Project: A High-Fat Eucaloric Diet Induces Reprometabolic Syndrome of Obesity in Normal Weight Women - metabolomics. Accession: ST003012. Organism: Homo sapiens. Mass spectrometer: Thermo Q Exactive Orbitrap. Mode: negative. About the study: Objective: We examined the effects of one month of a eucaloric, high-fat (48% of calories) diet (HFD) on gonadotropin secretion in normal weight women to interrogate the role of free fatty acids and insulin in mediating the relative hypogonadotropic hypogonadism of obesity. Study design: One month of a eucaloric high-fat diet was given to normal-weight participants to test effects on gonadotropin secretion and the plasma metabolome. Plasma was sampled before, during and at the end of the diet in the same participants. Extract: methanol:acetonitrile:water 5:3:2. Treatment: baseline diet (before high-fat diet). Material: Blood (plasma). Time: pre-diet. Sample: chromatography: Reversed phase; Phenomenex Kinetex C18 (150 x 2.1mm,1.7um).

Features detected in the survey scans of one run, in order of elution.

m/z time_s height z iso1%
318.016 36 8.2e4 - -
84.989 36 8.1e4 - -
127.039 36 6.7e4 - -
113.059 36 5.5e4 - -
181.050 36 2.0e5 - -
162.893 36 1.7e5 - -
176.983 36 4.2e4 - -
172.957 37 3.0e5 - -
383.967 37 1.2e5 - -
260.999 37 1.1e5 - -
241.012 37 1.0e5 - -
244.998 37 7.6e4 - -
100.984 37 5.7e4 - -
630.992 37 4.9e4 - -
154.946 37 3.7e4 - -
194.905 37 2.0e5 - -
150.022 37 6.3e4 - -
240.871 37 3.6e4 - -
84.950 37 3.3e4 - -
121.028 37 3.9e5 - -
418.044 37 4.2e4 - -
230.992 37 3.9e4 - -
302.993 37 2.2e4 - -
234.872 37 2.2e4 - -
203.020 38 2.4e5 - -
167.043 38 2.3e5 - -
243.039 38 1.4e5 - -
411.005 38 1.2e5 - -
205.017 38 7.6e4 - -
181.038 38 7.0e4 - -
249.021 38 6.9e4 - -
146.058 38 2.1e5 - -
292.059 38 1.1e5 - -
79.956 38 8.8e4 - -
265.021 38 6.5e4 - -
274.141 38 5.0e4 - -
304.071 38 4.0e5 1 11
313.113 38 3.1e5 - -
120.011 38 1.2e5 - -
213.049 38 1.1e5 - -
320.158 38 4.3e4 - -
272.066 38 4.3e4 - -
287.086 38 3.8e4 - -
207.051 38 3.4e4 - -
168.066 38 3.3e4 - -
173.008 38 2.9e4 - -
159.029 39 3.5e5 - -
95.012 39 2.9e5 - -
223.046 39 2.9e5 - -
117.018 39 2.9e5 - -
125.023 39 2.8e5 - -
175.024 39 2.8e5 - -
269.088 39 2.6e5 - -
323.110 39 2.5e5 - -
130.050 39 2.4e5 - -
213.017 39 2.3e5 - -
193.035 39 2.2e5 - -
304.000 39 1.8e5 - -
247.023 39 1.7e5 - -
141.018 39 1.3e5 - -
357.104 39 1.3e5 - -
237.062 39 1.2e5 - -
299.098 39 1.2e5 - -
83.012 39 1.2e5 - -
241.999 39 1.1e5 - -
222.062 39 1.0e5 - -
434.107 39 9.7e4 - -
344.075 39 9.6e4 - -
254.044 39 9.2e4 - -
296.099 39 9.1e4 - -
347.108 39 8.9e4 - -
300.076 39 8.3e4 - -
271.068 39 8.0e4 - -
353.062 39 7.9e4 - -
159.077 39 7.6e4 - -
226.057 39 7.5e4 - -
218.067 39 7.5e4 - -
97.028 39 7.1e4 - -
321.081 39 6.7e4 - -
353.561 39 6.7e4 - -
115.002 39 6.4e4 - -
355.137 39 6.1e4 - -
395.096 39 6.0e4 - -
424.032 39 6.0e4 - -
461.086 39 5.9e4 - -
488.035 39 4.8e4 - -
296.992 39 4.8e4 - -
464.058 39 4.8e4 - -
164.038 39 4.7e4 - -
253.057 39 4.1e4 - -
342.140 39 4.0e4 - -
275.018 39 3.5e4 - -
296.110 39 3.1e4 - -
405.048 39 3.0e4 - -
391.032 39 2.8e4 - -
81.033 39 2.5e4 - -
156.027 39 2.3e4 - -
282.120 39 2.4e5 - -
99.007 39 1.4e5 - -
307.115 39 1.2e5 - -
159.893 39 1.1e5 - -
153.016 39 1.1e5 - -
151.060 39 1.1e5 - -
157.036 39 9.8e4 - -
381.102 39 8.0e4 - -
99.044 39 7.8e4 - -
261.060 39 6.4e4 - -
316.117 39 6.1e4 - -
170.043 39 4.7e4 - -
302.101 39 4.5e4 - -
132.065 39 4.5e4 - -
107.034 39 4.5e4 - -
255.072 39 4.4e4 - -
186.038 39 4.0e4 - -
200.053 39 3.9e4 - -
217.048 39 3.9e4 - -
242.052 39 3.9e4 - -
144.029 39 3.7e4 - -
342.998 39 3.0e4 - -
382.980 39 2.2e4 - -
306.167 39 1.5e5 - -
366.109 39 9.7e4 - -
162.076 39 5.2e4 - -
417.060 39 5.1e4 - -
261.979 39 4.9e4 - -
227.104 39 3.5e4 - -
206.103 40 3.3e5 - -
151.039 40 2.9e5 - -
340.162 40 1.4e5 - -
196.074 40 1.3e5 - -
176.092 40 8.7e4 - -
142.050 40 7.8e4 - -
547.169 40 3.8e4 - -
151.025 40 1.5e5 - -
199.037 40 1.3e5 - -
222.098 40 8.0e4 - -
135.030 41 2.9e5 - -
157.086 41 1.9e5 - -
140.009 41 1.9e5 - -
143.070 41 1.8e5 - -
328.108 41 1.6e5 - -
137.023 41 1.6e5 - -
202.048 41 1.1e5 - -
245.078 41 1.1e5 - -
134.027 41 1.0e5 - -
117.068 41 9.5e4 - -
197.067 41 8.8e4 - -
184.059 41 7.6e4 - -
262.070 41 7.0e4 - -
289.068 41 6.9e4 - -
281.036 41 6.1e4 - -
155.070 41 4.8e4 - -
153.030 41 4.3e4 - -
156.064 41 3.3e4 - -
141.091 41 2.9e4 - -
130.943 41 3.5e5 - -
100.932 41 2.7e5 - -
85.039 41 2.2e5 - -
310.151 41 1.9e5 - -
279.039 41 1.9e5 - -
171.102 41 1.6e5 - -
159.102 41 1.6e5 - -
155.065 41 1.3e5 - -
285.003 41 1.1e5 - -
156.022 41 9.1e4 - -
334.126 41 8.7e4 - -
198.075 41 8.1e4 - -
120.056 41 8.1e4 - -
158.892 41 6.9e4 - -
403.069 41 6.1e4 - -
169.086 41 5.4e4 - -
160.061 41 5.2e4 - -
121.030 41 4.6e4 - -
129.066 41 4.3e4 - -
131.943 41 4.1e4 - -
135.055 41 3.9e4 - -
93.000 41 3.5e4 - -
144.915 41 3.3e4 - -
153.066 41 3.0e4 - -
79.029 41 2.8e4 - -
171.946 41 2.6e4 - -
236.971 41 2.4e4 - -
115.075 41 4.1e5 1 8
283.994 41 2.0e5 - -
116.971 41 8.3e4 - -
201.038 41 8.3e4 - -
161.893 41 6.6e4 - -
283.030 41 5.8e4 - -
142.995 41 4.7e4 - -
134.046 41 4.3e4 - -
237.015 41 3.4e4 - -
152.886 41 3.1e4 - -
546.040 41 2.8e4 - -
463.094 41 2.8e4 - -
255.233 41 2.6e4 - -
176.993 41 2.6e4 - -
509.094 41 2.6e4 - -
630.992 41 2.3e4 - -
352.997 41 2.1e4 - -
346.011 42 2.2e5 - -
143.915 42 2.2e5 - -
331.995 42 1.1e5 - -
171.048 42 5.8e4 - -
178.972 42 3.3e4 - -
382.956 42 3.2e4 - -
141.003 42 3.1e4 - -
127.075 42 2.1e4 - -
215.010 42 2.0e4 - -
381.978 42 2.2e5 1 12
321.967 42 1.7e5 - -
160.935 42 9.1e4 - -
403.926 42 5.9e4 - -
154.927 42 4.6e4 - -
205.052 42 4.1e4 - -
441.059 42 4.0e4 - -
161.099 42 3.9e4 - -
128.971 42 3.3e4 - -
196.895 42 3.1e4 - -
118.968 42 3.1e4 - -
401.954 42 1.9e4 - -
122.032 42 1.5e4 - -
159.938 42 2.2e4 - -
361.959 42 2.2e4 - -
369.983 43 2.2e4 - -
117.003 43 2.0e4 - -
386.923 43 1.6e4 - -
350.004 43 1.5e4 - -
92.927 43 5.7e4 - -
325.982 43 3.4e4 - -
116.923 43 3.3e4 - -
115.002 43 2.4e4 - -
403.960 43 2.3e4 - -
180.077 43 1.2e4 - -
99.005 44 1.1e5 - -
74.960 44 4.9e4 - -
186.973 44 4.2e4 - -
138.986 44 2.7e4 - -
383.988 44 2.4e4 - -
109.995 44 2.0e4 - -
88.976 44 1.8e4 - -
144.974 44 1.8e4 - -
187.072 44 1.6e4 - -
135.044 44 1.6e4 - -
144.066 44 1.5e4 - -
117.045 44 1.3e4 - -
351.013 44 1.2e4 - -
108.995 44 3.6e5 - -
95.979 44 2.0e5 - -
96.976 44 1.2e5 - -
176.043 44 1.0e5 - -
150.889 44 9.6e4 - -
148.988 44 5.7e4 - -
118.898 44 4.4e4 - -
198.954 44 3.4e4 - -
316.890 44 2.5e4 - -
118.950 44 2.4e4 - -
108.044 44 1.7e4 - -
110.992 44 1.7e4 - -
184.072 44 1.7e4 - -
443.920 44 1.6e4 - -
154.011 44 1.6e4 - -
142.061 44 1.6e4 - -
134.959 44 1.5e4 - -
144.998 44 1.4e4 - -
213.880 44 1.3e4 - -
145.086 44 1.3e4 - -
76.969 44 2.3e5 - -
115.919 44 1.9e5 - -
187.009 44 2.9e4 - -
210.921 44 1.7e4 - -
152.970 44 1.6e4 - -
166.957 44 1.4e4 - -
404.968 44 1.3e4 - -
186.876 46 1.1e4 - -
195.905 46 2.0e5 - -
96.976 46 1.2e5 - -
192.911 46 6.5e4 - -
217.854 46 4.6e4 - -
196.902 46 4.3e4 - -
214.859 46 2.3e4 - -
168.910 46 2.2e4 - -
236.992 46 1.8e4 - -
133.922 48 2.6e4 - -
132.922 48 2.1e5 - -
200.858 48 2.5e4 - -
210.901 48 1.6e4 - -
130.082 49 1.8e4 - -
226.075 49 3.5e4 - -
218.997 49 1.1e4 - -
212.090 50 1.8e4 - -
168.077 50 1.6e5 1 8
174.946 50 1.3e5 - -
116.923 50 6.0e4 - -
198.074 50 5.2e4 - -
234.872 50 3.6e4 - -
154.935 50 2.4e4 - -
116.920 50 2.3e4 - -
222.976 50 2.3e4 - -
461.965 50 2.1e4 - -
138.889 50 2.0e4 - -
214.939 50 1.8e4 - -
176.883 50 1.5e4 - -
196.910 50 1.5e4 - -
248.057 50 1.3e4 - -
138.019 51 1.4e4 - -
161.012 52 1.7e4 - -
238.870 52 3.9e4 - -
167.046 52 1.3e4 - -
118.926 53 2.4e5 - -
216.854 53 2.0e5 - -
294.831 53 7.5e4 1 28
237.871 53 4.1e4 - -
130.956 53 4.0e4 - -
174.886 53 4.0e4 - -
236.870 53 2.2e4 - -
218.852 53 1.3e4 - -
213.006 53 1.1e4 - -
270.943 53 1.1e4 - -
132.953 53 1.7e4 - -
172.993 53 1.4e4 - -
208.961 54 2.1e4 - -
212.002 55 1.2e5 - -
116.931 55 5.1e4 - -
116.933 55 2.8e4 - -
130.065 55 2.7e4 - -
239.871 55 2.4e4 - -
161.913 55 2.0e4 - -
206.944 55 1.9e4 - -
164.956 55 1.8e4 - -
340.796 55 1.4e4 - -
116.938 55 1.1e4 - -
174.055 56 6.8e4 - -
221.958 56 2.6e4 - -
230.916 56 2.0e4 - -
204.066 59 1.3e4 - -
118.931 59 7.2e4 - -
116.923 59 6.1e4 - -
153.018 59 2.7e4 - -
160.938 59 2.0e4 - -
202.051 59 1.3e4 - -
185.118 59 1.1e4 - -
118.926 60 2.5e5 - -
117.066 60 7.4e4 - -
158.938 60 6.7e4 - -
234.976 60 5.8e4 - -
197.903 60 2.4e4 - -
242.873 60 2.3e4 - -
163.952 60 1.7e4 - -
176.950 60 1.1e4 - -
124.014 60 3.7e4 - -
196.885 60 3.4e4 - -
123.038 60 1.7e4 - -
145.032 60 1.1e4 - -
203.103 60 1.1e4 - -
131.035 61 1.5e4 - -
209.068 61 1.3e4 - -
203.002 61 4.4e4 - -
173.046 61 1.5e4 - -
138.018 61 1.5e4 - -
159.102 61 1.3e4 - -
168.989 61 1.3e4 - -
109.014 61 1.2e4 - -
144.056 61 1.2e4 - -
188.939 61 1.2e4 - -
247.886 61 1.2e4 - -
190.928 61 1.1e4 - -
169.025 61 1.1e4 - -
234.933 61 1.1e4 - -
177.967 62 2.4e4 - -
83.026 62 1.7e4 - -
270.943 62 1.2e4 - -
157.025 62 1.4e4 - -
117.931 62 1.3e4 - -
145.086 62 1.2e4 - -
159.938 62 1.0e4 - -
107.043 63 2.9e4 - -
67.029 63 2.1e4 - -
93.027 63 2.1e4 - -
144.922 65 3.5e4 - -
113.071 65 2.4e4 - -
167.046 65 2.2e4 - -
123.030 65 1.7e4 - -
147.067 65 1.6e4 - -
108.027 65 1.6e4 - -
147.030 65 1.4e4 - -
184.072 65 1.3e4 - -
181.072 65 1.2e4 - -
196.072 65 1.2e4 - -
129.018 65 1.2e4 - -
92.024 65 4.0e5 - -
173.957 65 1.9e5 - -
96.976 65 1.3e5 - -
100.003 65 9.7e4 - -
93.008 65 6.0e4 - -
150.030 65 5.0e4 - -
156.998 65 4.8e4 - -
112.003 65 4.1e4 - -
65.997 65 4.0e4 - -
257.925 65 3.9e4 - -
126.019 65 3.8e4 - -
